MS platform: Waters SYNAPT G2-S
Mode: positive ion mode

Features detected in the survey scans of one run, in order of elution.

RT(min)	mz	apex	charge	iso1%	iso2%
20.90	394.7889	3.6e2	-	-	-
20.90	200.9275	3.5e2	-	-	-
20.90	322.8870	3.3e2	-	-	-
20.90	219.9364	3.2e2	-	-	-
20.90	230.9285	3.0e2	-	-	-
20.90	458.7700	2.3e2	-	-	-
20.98	409.8207	4.6e2	-	-	-
20.98	355.0713	4.1e2	-	-	-
20.98	462.7677	3.7e2	-	-	-
20.98	357.8109	3.7e2	-	-	-
20.98	359.8388	3.6e2	-	-	-
20.98	365.8239	3.5e2	-	-	-
20.98	319.8490	3.3e2	-	-	-
20.98	447.7776	3.1e2	-	-	-
20.98	426.7863	3.0e2	-	-	-
20.98	332.8420	2.5e2	-	-	-
20.98	402.7948	2.4e2	-	-	-
21.04	194.1174	1.1e3	-	-	-
21.04	269.9106	5.6e2	-	-	-
21.04	439.7878	5.4e2	-	-	-
21.04	301.8500	5.2e2	-	-	-
21.04	381.8167	4.5e2	-	-	-
21.04	278.8350	4.3e2	-	-	-
21.04	309.8500	4.1e2	-	-	-
21.04	419.7824	4.1e2	-	-	-
21.04	377.8496	4.1e2	-	-	-
21.04	469.7969	3.7e2	-	-	-
21.04	363.7864	3.7e2	-	-	-
21.04	320.8626	3.1e2	-	-	-
21.12	347.8169	7.1e2	-	-	-
21.12	397.7931	3.7e2	-	-	-
21.12	360.8450	3.3e2	-	-	-
21.12	377.8119	2.5e2	-	-	-
21.12	496.7722	2.4e2	-	-	-
21.12	466.7484	2.3e2	-	-	-
21.17	234.9005	5.3e2	-	-	-
21.17	364.8218	4.4e2	-	-	-
21.17	264.8582	4.3e2	-	-	-
21.17	304.8931	4.2e2	-	-	-
21.17	389.8121	4.2e2	-	-	-
